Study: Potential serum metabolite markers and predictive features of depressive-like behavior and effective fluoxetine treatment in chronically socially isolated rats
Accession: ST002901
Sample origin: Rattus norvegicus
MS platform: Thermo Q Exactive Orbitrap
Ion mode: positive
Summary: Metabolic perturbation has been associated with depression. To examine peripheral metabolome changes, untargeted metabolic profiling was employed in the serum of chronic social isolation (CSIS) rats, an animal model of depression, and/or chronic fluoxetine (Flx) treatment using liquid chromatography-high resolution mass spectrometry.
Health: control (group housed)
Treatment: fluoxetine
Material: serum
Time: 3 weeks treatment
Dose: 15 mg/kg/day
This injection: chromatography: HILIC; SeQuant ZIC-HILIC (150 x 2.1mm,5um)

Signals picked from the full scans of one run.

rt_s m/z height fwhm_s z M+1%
191 177.0461 2.5e5 23 - -
191 127.0534 1.7e5 23 - -
191 179.0253 1.7e5 23 - -
191 192.0566 1.4e5 26 - -
191 115.0498 1.1e5 33 - -
191 83.0518 9.6e4 33 - -
198 264.0531 7.8e5 13 - -
201 137.0455 8.6e5 13 - -
201 368.4240 7.6e5 13 - -
201 375.2088 5.8e5 19 1 24
201 83.0678 8.2e4 19 - -
205 184.0600 4.4e5 19 - -
205 152.0702 3.7e5 13 - -
205 148.0753 3.6e5 16 - -
205 122.0267 9.1e4 26 - -
205 289.1385 5.3e4 19 - -
208 640.4404 6.9e5 13 1 36
208 102.0624 5.4e5 16 - -
208 170.1171 3.5e5 26 - -
208 227.1020 3.1e5 29 - -
208 280.0474 2.4e5 13 - -
208 350.2679 1.9e5 16 - -
208 403.2405 1.8e5 16 - -
208 102.0607 1.6e5 13 - -
208 335.0210 1.5e5 13 - -
208 250.4584 1.4e5 16 - -
208 170.0808 1.2e5 26 - -
208 228.1953 1.1e5 23 - -
208 777.5189 9.6e4 19 - -
208 208.0964 8.5e4 26 - -
208 126.0659 7.5e4 19 - -
208 275.1591 6.9e4 16 - -
208 173.0915 5.0e4 19 - -
211 103.0630 7.1e5 16 - -
211 281.1057 1.7e5 19 - -
211 154.9898 6.0e4 19 - -
211 124.0391 5.8e4 26 - -
211 139.1188 5.6e4 16 - -
211 384.3459 4.8e4 19 - -
211 389.2241 4.7e4 19 - -
211 282.2778 3.5e4 16 - -
214 206.0727 8.2e5 13 1 13
214 61.0346 7.9e5 13 - -
214 61.0433 6.3e5 13 - -
214 74.0962 4.4e5 23 - -
214 61.0265 3.4e5 16 - -
214 165.0276 2.8e5 16 - -
214 182.0622 2.1e5 13 - -
214 270.3145 1.3e5 16 - -
214 390.3352 9.5e4 19 - -
214 445.2503 7.1e4 19 - -
214 128.1067 5.1e4 26 - -
217 363.2088 1.1e6 13 - -
217 139.0499 9.8e5 16 - -
217 325.2263 9.2e5 13 - -
217 253.0479 7.8e5 23 - -
217 335.1412 6.6e5 13 - -
217 121.0281 4.3e5 13 - -
217 429.3713 2.2e5 26 - -
217 488.0625 1.9e5 16 - -
217 196.0600 1.7e5 13 - -
217 333.1621 1.4e5 16 - -
217 194.1172 1.3e5 29 - -
217 416.1270 9.7e4 26 - -
217 267.1711 5.5e4 19 - -
217 158.1172 2.8e4 19 - -
221 242.2833 1.3e6 13 - -
221 88.0391 4.5e5 20 - -
221 244.0267 4.0e5 13 - -
221 98.0598 3.5e5 20 - -
221 244.1901 2.7e5 13 - -
221 294.0631 2.5e5 16 - -
221 299.1591 2.0e5 13 - -
221 283.1028 1.9e5 13 - -
221 88.0755 1.7e5 32 - -
221 171.1487 1.2e5 29 - -
221 114.0911 1.1e5 32 - -
221 343.3389 6.2e4 26 - -
224 151.0610 8.0e5 16 - -
224 144.0652 5.8e5 23 - -
224 219.1737 5.5e5 29 - -
224 256.2991 4.9e5 13 - -
224 150.0547 3.9e5 29 - -
224 168.0651 3.6e5 20 - -
224 72.0807 1.6e5 75 - -
224 195.1224 1.1e5 39 - -
231 148.0423 8.6e5 16 - -
231 64.0158 4.7e5 43 - -
231 71.9890 3.6e5 13 - -
234 147.0914 1.3e6 13 - -
234 77.0376 7.0e5 13 - -
234 83.0576 5.9e5 29 - -
234 120.0805 5.7e5 13 - -
234 191.0627 5.2e5 13 - -
234 220.1027 4.4e5 13 - -
234 257.1123 4.2e5 13 - -
234 103.0531 4.1e5 13 - -
234 121.0879 3.1e5 13 - -
234 554.3237 1.5e5 13 - -
234 91.0531 1.4e5 20 - -
234 106.0640 1.3e5 16 - -
237 221.1463 1.2e6 10 - -
237 115.0500 9.8e5 16 - -
237 90.0548 6.7e5 92 - -
237 112.0503 5.4e5 13 - -
237 154.0608 4.0e5 13 - -
237 118.0648 3.9e5 29 - -
237 122.0962 2.4e5 33 - -
237 70.0651 1.1e5 59 - -
244 128.0618 1.4e6 13 1 12
244 151.0306 1.3e6 13 - -
244 60.0230 9.3e5 13 - -
244 84.0572 7.3e5 62 - -
244 153.0695 7.2e5 13 1 20
244 154.0773 6.6e5 10 - -
244 141.0098 5.8e5 13 - -
244 168.0805 5.4e5 13 - -
244 138.9943 3.6e5 10 - -
244 177.0462 3.4e5 10 - -
244 143.0853 3.0e5 13 - -
244 144.0931 3.0e5 16 - -
244 130.0775 2.4e5 13 - -
244 182.0365 2.0e5 13 - -
244 101.0373 1.7e5 16 - -
244 101.0708 1.5e5 66 - -
244 495.6527 9.9e4 16 - -
247 237.1052 1.5e6 13 - -
247 238.1187 1.4e6 13 - -
247 129.0696 8.9e5 13 - -
247 219.0942 8.4e5 10 - -
247 140.0259 7.9e5 13 - -
247 356.3508 5.6e5 10 - -
247 116.0610 5.5e5 13 - -
247 310.1400 5.0e5 10 - -
247 248.0836 4.1e5 13 - -
247 428.3726 2.3e5 13 - -
247 142.0230 2.1e5 13 - -
247 137.0140 2.1e5 10 - -
247 181.0527 1.7e5 19 - -
247 737.3944 1.5e5 13 - -
247 154.0417 1.3e5 13 - -
247 116.0571 1.0e5 13 - -
253 402.3566 9.8e5 13 - -
253 374.3617 6.7e5 16 1 27
253 449.2459 3.9e5 10 - -
253 418.3880 1.9e5 13 - -
257 517.3294 1.2e6 20 1 30
257 390.3566 1.0e6 17 1 23
257 500.3029 9.3e5 17 1 27
257 464.2818 6.1e5 20 1 29
257 108.0679 3.8e5 286 - -
257 482.2922 2.5e5 20 1 33
257 230.1748 2.2e5 13 - -
257 267.1156 2.1e5 13 - -
257 244.2265 1.7e5 27 - -
257 174.0759 1.2e5 17 - -
257 184.0600 7.8e4 27 - -
257 236.1280 7.6e4 10 - -
257 153.0655 6.3e4 240 - -
257 83.0803 6.1e4 26 - -
257 401.2610 5.5e4 13 - -
257 286.3101 5.0e4 13 - -
257 227.0831 4.5e4 20 - -
257 414.1300 4.2e4 30 - -
257 80.0367 2.0e4 13 - -
260 150.0547 5.5e5 90 - -
260 531.3086 2.8e5 17 1 28
260 148.0423 2.6e5 33 - -
260 272.2580 6.6e4 20 - -
260 523.2877 6.2e4 13 - -
260 265.1285 5.6e4 27 - -
260 141.1020 5.3e4 27 - -
260 163.0614 2.4e4 43 - -
263 299.3049 5.9e5 17 - -
263 168.0652 4.5e5 90 - -
263 88.0391 4.3e5 36 - -
263 137.0456 1.9e5 17 - -
263 232.1540 1.4e5 13 - -
263 400.1145 1.2e5 30 - -
263 233.1125 1.2e5 17 - -
263 205.1333 1.0e5 13 - -
263 214.2527 6.1e4 17 - -
263 146.0598 5.9e4 27 - -
263 229.1180 5.5e4 13 - -
263 242.0113 4.3e4 17 - -
263 300.2890 3.9e4 13 - -
263 132.0805 2.9e4 23 - -
263 223.9883 2.8e4 17 - -
263 63.2740 2.8e4 17 - -
266 217.0563 4.7e5 13 - -
266 174.0506 4.0e5 13 - -
266 256.2626 1.6e5 13 - -
266 156.0399 1.3e5 13 - -
266 251.0766 1.0e5 13 - -
266 79.5735 7.0e4 13 - -
266 83.0804 6.8e4 26 - -
266 304.1284 6.7e4 17 - -
266 354.1748 5.6e4 13 - -
266 235.0891 5.5e4 30 - -
266 396.1853 4.5e4 17 - -
266 259.2815 3.7e4 23 - -
266 402.1112 3.6e4 27 - -
266 126.0547 3.1e4 23 - -
266 220.0815 2.8e4 43 - -
266 99.0632 2.0e4 97 - -
270 271.2736 5.7e5 13 1 14
270 423.2297 1.7e5 17 - -
270 68.5672 1.2e5 13 - -
270 212.2364 4.4e4 20 - -
273 83.0576 5.5e5 27 - -
273 178.1334 3.3e5 17 - -
273 329.1090 1.8e5 17 - -
273 132.0441 1.6e5 27 - -
273 139.0496 1.2e5 10 - -
273 267.1333 8.6e4 26 - -
273 272.1231 4.6e4 20 - -
273 247.0377 3.1e4 17 - -
273 245.2295 2.6e4 17 - -
273 159.1237 2.5e4 36 - -
273 136.0213 1.9e4 114 - -
276 230.2472 6.7e5 17 1 13
276 334.2940 6.1e5 13 1 18
276 84.0574 5.1e5 30 - -
276 449.2454 4.3e5 17 1 27
276 279.1152 2.1e5 13 - -
276 134.0541 1.6e5 16 - -
276 434.3824 1.2e5 13 - -
276 423.1936 1.2e5 23 1 22
276 515.3136 8.2e4 40 1 35
276 227.1382 7.7e4 40 - -
276 440.3720 5.9e4 16 - -
276 196.1691 5.7e4 30 - -
276 134.0518 5.5e4 13 - -
276 285.1432 5.3e4 17 - -
276 480.2762 4.8e4 33 - -
276 462.2658 4.7e4 23 - -
276 600.3728 3.4e4 17 - -
276 221.1279 3.4e4 23 - -
276 71.0603 3.3e4 164 - -
276 134.0692 3.2e4 16 - -
276 194.0921 1.9e4 16 - -
280 144.9819 1.2e6 114 - -
280 175.0862 9.3e5 23 1 11
280 248.0691 7.7e5 23 1 8
280 151.0862 6.1e5 23 1 10
280 708.1401 5.3e5 20 1 30
280 478.1047 3.8e5 23 1 23
280 118.0648 3.5e5 23 1 6
280 312.1291 3.1e5 16 1 13
280 138.1273 2.8e5 13 - -
280 231.0428 2.7e5 23 - -
280 268.1031 2.7e5 16 - -
280 150.1273 2.6e5 13 - -
280 106.0649 2.1e5 23 - -
280 122.0962 1.9e5 60 - -
280 180.0875 1.6e5 20 - -
280 369.3826 1.6e5 13 - -
280 461.0778 1.5e5 23 1 18
280 498.2871 1.1e5 26 1 23
280 157.0756 7.8e4 20 - -
280 135.0568 7.2e4 20 - -
280 691.1133 6.3e4 16 - -
280 133.0519 6.0e4 23 - -
280 230.2109 6.0e4 23 - -
280 228.2318 4.6e4 16 - -
280 364.0947 4.2e4 16 - -
280 117.0571 3.8e4 20 - -
280 317.1849 3.7e4 26 - -
280 147.9833 3.3e4 36 - -
280 217.0967 2.9e4 36 - -
280 116.0491 2.7e4 20 - -
280 197.0681 2.2e4 23 - -
280 169.0755 1.9e4 20 - -
283 245.0913 2.1e5 33 1 20
283 136.0390 1.8e5 23 - -
283 134.0550 1.6e5 20 - -
283 151.1225 9.1e4 16 - -
283 154.0494 8.3e4 23 - -
283 83.0679 5.5e4 53 - -
283 338.2315 4.6e4 20 - -
286 406.3514 5.3e5 16 1 22
286 369.0852 9.5e4 16 - -
286 131.0448 6.5e4 13 - -
286 232.2264 5.8e4 13 - -
286 234.0058 5.6e4 23 - -
286 330.1648 5.0e4 20 - -
286 331.2118 4.6e4 13 - -
286 115.1227 4.4e4 13 - -
286 713.0947 3.4e4 23 - -
286 215.9955 2.8e4 16 - -
286 414.3565 2.6e4 16 - -
290 121.0394 8.9e5 13 1 6
290 306.2629 6.3e5 16 1 17
290 297.1006 1.3e5 20 - -
290 184.0964 1.1e5 20 - -
290 72.0807 1.1e5 30 - -
290 209.0722 9.5e4 20 - -
290 374.0407 9.1e4 13 - -
290 202.2160 9.1e4 13 - -
290 139.0556 9.0e4 13 - -
290 156.0416 5.9e4 26 - -
290 253.0242 4.8e4 30 - -
290 93.0445 4.3e4 20 - -
290 276.0970 3.7e4 20 - -
290 145.0686 2.3e4 73 - -
290 208.0965 1.9e4 20 - -
293 240.1142 1.1e6 16 1 25
293 137.0455 2.5e5 16 - -
293 140.0471 1.1e5 16 - -
293 191.0810 7.4e4 16 - -
293 200.2004 6.2e4 16 - -
293 214.0162 5.3e4 33 - -
293 257.9797 5.1e4 16 - -
293 372.3460 4.9e4 26 - -
293 199.1438 4.2e4 26 - -
293 285.2892 4.1e4 13 - -
296 225.1228 3.9e5 20 1 12
296 308.1166 3.0e5 16 1 10
296 243.1334 1.3e5 16 - -
296 378.3204 1.0e5 16 - -
296 125.1071 5.8e4 40 - -
296 260.2215 5.2e4 13 - -
296 169.0686 4.9e4 83 - -
296 280.1534 4.9e4 13 - -
296 252.1948 4.7e4 13 - -
296 301.1384 4.5e4 20 - -
296 370.3305 3.2e4 23 - -
296 219.2088 2.8e4 13 - -
296 166.0494 2.6e4 46 - -
296 105.0445 2.2e4 64 - -
296 377.1519 2.1e4 13 - -
296 134.0710 2.0e4 40 - -
299 335.2976 9.9e4 16 - -
299 199.0210 7.3e4 20 - -
299 453.3420 4.7e4 23 - -
299 113.0232 2.4e4 16 - -
299 296.0039 2.2e4 13 - -
299 531.3084 2.1e4 13 - -
303 144.1381 1.2e6 16 1 8
303 219.1739 9.7e5 20 1 14
303 102.0662 4.9e5 20 - -
303 194.0656 3.9e5 20 1 6
303 177.0391 3.6e5 20 - -
303 325.0844 1.7e5 23 - -
303 340.2506 1.6e5 16 1 16
303 291.0484 1.0e5 23 - -
303 343.3391 1.0e5 36 - -
303 129.0180 8.2e4 23 - -
303 250.0375 4.9e4 23 - -
303 274.0777 4.8e4 27 - -
303 564.0637 4.1e4 16 - -
303 141.0181 4.0e4 20 - -
303 391.3387 4.0e4 43 - -
303 122.0598 3.4e4 60 - -
303 95.0126 3.2e4 16 - -
303 136.1118 3.2e4 56 - -
303 521.2239 2.3e4 16 - -
303 87.0996 2.0e4 43 - -
303 111.0075 1.9e4 13 - -
306 132.1017 5.4e5 30 - -
306 204.1380 3.9e5 13 1 12
306 265.1097 1.4e5 16 1 17
306 156.1380 8.8e4 17 - -
306 173.0958 7.9e4 13 - -
306 620.2023 6.0e4 13 - -
306 347.0662 4.6e4 26 - -
306 423.2739 3.7e4 30 - -
306 240.1954 3.4e4 20 - -
306 189.0797 2.6e4 46 - -
309 484.2044 7.8e5 13 1 25
309 134.0962 5.7e5 17 - -
309 542.2461 3.1e5 13 1 26
309 214.1797 1.7e5 17 - -
309 174.1850 9.9e4 13 - -
309 537.1339 5.1e4 13 - -
309 450.3777 4.3e4 26 - -
309 233.0505 2.8e4 23 - -
309 227.0425 2.7e4 20 - -
309 420.3309 2.0e4 70 - -
313 211.0685 1.0e6 20 1 6
313 247.0919 1.1e5 20 - -
313 269.0737 7.9e4 17 - -
313 120.0442 6.3e4 17 - -
313 267.0968 6.2e4 20 - -
313 115.0500 5.0e4 23 - -
316 130.0497 1.4e6 20 1 5
316 229.1178 9.8e5 20 1 8
316 247.1282 5.3e5 23 1 11
316 171.0761 4.2e5 20 1 9
316 253.1177 3.2e5 20 1 12
316 269.1101 2.9e5 23 1 13
316 137.1071 2.2e5 20 1 6
316 172.0601 2.0e5 20 1 6
316 560.4297 2.0e5 20 1 35
316 129.0656 1.7e5 20 - -
316 187.1074 1.0e5 23 - -
316 368.3515 1.0e5 17 1 26
316 350.2890 9.3e4 17 - -
316 294.1691 8.5e4 20 - -
316 148.1118 8.4e4 20 - -
